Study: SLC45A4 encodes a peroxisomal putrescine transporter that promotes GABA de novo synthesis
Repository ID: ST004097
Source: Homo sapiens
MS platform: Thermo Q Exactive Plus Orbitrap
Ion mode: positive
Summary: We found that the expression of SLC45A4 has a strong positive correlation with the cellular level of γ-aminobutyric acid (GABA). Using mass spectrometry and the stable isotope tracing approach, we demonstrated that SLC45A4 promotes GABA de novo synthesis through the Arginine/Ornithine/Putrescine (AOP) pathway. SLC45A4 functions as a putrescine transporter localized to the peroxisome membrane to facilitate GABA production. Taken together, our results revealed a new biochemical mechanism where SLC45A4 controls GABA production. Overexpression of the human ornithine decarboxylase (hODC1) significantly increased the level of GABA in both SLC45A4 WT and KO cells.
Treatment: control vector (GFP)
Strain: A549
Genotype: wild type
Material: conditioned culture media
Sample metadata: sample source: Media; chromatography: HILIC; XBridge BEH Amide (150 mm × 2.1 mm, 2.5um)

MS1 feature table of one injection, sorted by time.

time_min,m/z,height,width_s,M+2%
5.87,375.030,4.3e4,3,-
5.87,115.076,4.1e4,6,-
5.87,213.160,3.9e4,2,-
5.88,203.032,8.8e4,9,-
5.88,130.142,7.6e4,27,-
5.88,178.107,6.4e4,66,-
5.88,225.021,5.8e4,4,-
5.88,147.171,5.8e4,16,-
5.88,237.144,4.5e4,14,-
5.88,559.124,1.3e5,5,-
5.88,234.170,7.8e4,17,-
5.88,192.123,4.9e4,16,-
5.88,124.097,4.5e4,27,-
5.88,182.081,4.4e4,4,-
5.88,240.152,4.3e4,3,-
5.88,130.061,4.1e4,3,-
5.88,141.983,4.1e4,2,-
5.89,775.240,1.2e5,5,-
5.89,420.279,8.9e4,12,-
5.89,797.222,6.4e4,4,-
5.89,402.233,6.2e4,17,-
5.89,813.195,6.2e4,3,-
5.89,226.017,5.5e4,3,-
5.89,791.212,5.4e4,4,-
5.89,150.190,5.3e4,25,-
5.89,159.113,5.3e4,17,-
5.89,380.254,4.7e4,9,-
5.89,343.115,4.6e4,4,-
5.89,282.118,4.5e4,5,-
5.89,359.055,3.8e4,3,-
5.90,202.144,6.1e4,11,-
5.90,215.223,5.9e4,28,-
5.90,392.288,5.4e4,2,-
5.90,142.134,5.3e4,41,-
5.90,592.390,5.0e4,13,-
5.90,208.118,4.5e4,3,-
5.90,146.221,4.3e4,20,-
5.90,167.118,4.1e4,6,-
5.90,540.331,4.1e4,4,-
5.90,284.164,1.0e5,6,-
5.90,739.282,6.1e4,4,-
5.90,480.204,5.3e4,4,-
5.90,210.097,5.3e4,48,-
5.90,117.030,4.7e4,39,-
5.90,430.265,3.9e4,4,-
5.90,305.158,3.8e4,5,-
5.91,275.047,9.3e4,5,-
5.91,156.042,7.7e4,2,-
5.91,302.101,7.0e4,7,-
5.91,270.148,6.6e4,6,-
5.91,460.312,6.2e4,12,-
5.91,143.056,6.0e4,2,-
5.91,384.264,5.8e4,5,-
5.91,975.382,5.8e4,2,-
5.91,518.317,5.7e4,11,-
5.91,296.100,5.1e4,10,-
5.91,238.180,4.3e4,3,-
5.91,393.265,4.2e4,2,-
5.91,119.086,6.3e4,8,-
5.91,146.118,6.1e4,46,-
5.91,240.180,5.7e4,73,-
5.91,146.081,5.4e4,43,-
5.91,342.212,5.4e4,4,-
5.91,224.149,5.3e4,60,-
5.91,562.343,5.1e4,16,-
5.91,304.285,4.8e4,12,-
5.91,256.133,4.7e4,4,-
5.91,395.182,4.6e4,4,-
5.91,474.291,4.5e4,10,-
5.91,174.128,4.1e4,2,-
5.91,205.147,3.7e4,2,-
5.92,237.091,9.7e4,7,-
5.92,195.114,5.2e4,5,-
5.92,99.091,4.7e4,5,-
5.92,147.162,1.7e5,28,-
5.92,209.102,1.4e5,14,-
5.92,113.108,1.1e5,61,-
5.92,350.149,1.0e5,5,-
5.92,759.267,9.7e4,4,-
5.92,754.258,9.3e4,5,-
5.92,327.133,7.0e4,4,-
5.92,535.120,6.5e4,5,-
5.92,145.134,6.4e4,30,-
5.92,183.062,5.9e4,12,-
5.92,145.097,5.5e4,7,-
5.92,282.191,4.9e4,16,-
5.92,183.051,4.7e4,3,-
5.92,539.140,4.6e4,4,-
5.92,313.154,4.2e4,2,-
5.92,386.238,4.1e4,3,-
5.93,533.125,1.6e5,5,-
5.93,521.170,1.6e5,8,-
5.93,224.128,1.3e5,50,-
5.93,490.270,1.1e5,5,-
5.93,392.171,1.0e5,6,-
5.93,127.123,9.8e4,49,-
5.93,358.207,9.0e4,14,-
5.93,496.179,6.5e4,3,-
5.93,396.166,6.2e4,6,-
5.93,504.338,6.1e4,9,-
5.93,335.181,6.1e4,17,-
5.93,520.333,6.0e4,17,-
5.93,128.071,5.2e4,3,-
5.93,204.994,5.2e4,11,-
5.93,205.143,5.0e4,48,-
5.93,160.097,4.7e4,17,-
5.93,222.170,4.0e4,8,-
5.93,141.983,3.9e4,9,-
5.93,181.170,1.5e5,81,-
5.93,153.209,1.1e5,29,-
5.93,127.087,1.0e5,21,-
5.93,238.991,9.9e4,5,-
5.93,348.111,9.7e4,4,-
5.93,382.139,9.3e4,6,-
5.93,89.116,8.9e4,44,-
5.93,295.025,7.8e4,8,-
5.93,336.052,5.7e4,9,-
5.93,367.176,5.6e4,4,-
5.93,325.197,5.1e4,17,-
5.93,240.028,5.1e4,7,-
5.93,244.191,4.7e4,9,-
5.93,221.078,4.4e4,7,-
5.93,172.097,4.4e4,3,-
5.93,185.165,4.0e4,2,-
5.93,185.081,3.9e4,2,-
5.94,139.050,1.7e5,50,-
5.94,158.097,5.6e4,12,-
5.94,188.128,5.4e4,10,-
5.94,207.159,4.5e4,11,-
5.94,181.139,7.0e4,13,-
5.94,169.126,6.4e4,126,-
5.94,259.072,5.3e4,3,-
5.94,118.150,5.2e4,28,-
5.94,117.030,5.0e4,9,-
5.94,82.053,4.6e4,11,-
5.94,227.139,4.4e4,4,-
5.95,264.087,7.9e4,7,-
5.95,182.139,5.0e4,18,-
5.95,120.056,4.8e4,245,-
5.95,128.107,4.0e4,3,-
5.95,166.098,4.5e4,12,-
5.96,258.065,9.8e4,7,-
5.96,143.056,6.6e4,7,-
5.96,113.046,6.1e4,12,-
5.96,123.085,5.2e4,7,-
5.96,198.097,1.1e5,14,-
5.96,141.041,1.1e5,9,-
5.96,180.102,4.9e4,7,-
5.96,227.089,4.1e4,7,-
5.96,155.076,3.9e4,5,-
5.97,90.055,7.5e4,15,-
5.97,182.102,4.8e4,10,-
5.97,385.090,4.6e4,10,-
5.97,218.034,4.1e4,7,-
5.97,101.060,4.0e4,7,-
5.97,406.280,3.9e4,9,-
5.98,102.055,1.4e5,51,-
5.98,537.878,1.4e5,7,-
5.98,569.937,1.3e5,4,-
5.98,162.112,1.1e5,9,-
5.98,230.079,1.1e5,15,-
5.98,578.906,6.6e4,8,-
5.98,416.249,6.0e4,17,-
5.98,351.213,4.8e4,6,-
5.98,416.286,4.2e4,5,-
5.98,252.188,3.9e4,2,-
5.98,140.045,3.7e4,5,-
5.98,256.014,3.7e4,3,-
5.98,263.061,1.4e5,11,-
5.98,214.988,1.2e5,31,-
5.98,552.910,9.5e4,9,-
5.98,253.128,7.6e4,12,-
5.98,157.170,7.1e4,47,-
5.98,310.222,5.0e4,13,-
5.98,296.171,4.9e4,18,-
5.98,182.081,4.7e4,5,-
5.98,407.075,4.4e4,4,-
5.98,204.220,3.7e4,8,-
5.99,133.086,1.4e5,291,-
5.99,372.223,9.9e4,16,-
5.99,176.997,8.9e4,47,-
5.99,168.102,5.1e4,9,-
5.99,606.369,4.4e4,13,-
5.99,588.958,4.4e4,3,-
5.99,180.095,4.2e4,6,-
5.99,93.022,3.8e4,8,-
5.99,314.181,1.3e5,16,-
5.99,116.107,7.8e4,21,-
5.99,459.102,6.5e4,8,-
5.99,162.076,5.6e4,12,-
5.99,145.097,5.0e4,7,-
5.99,345.231,4.8e4,11,-
5.99,301.021,4.6e4,5,-
5.99,268.175,4.5e4,8,-
5.99,354.264,4.3e4,9,-
5.99,584.356,4.1e4,4,-
5.99,178.072,3.9e4,5,-
6.00,253.044,8.7e4,7,-
6.00,158.067,5.5e4,7,-
6.00,209.047,5.4e4,5,-
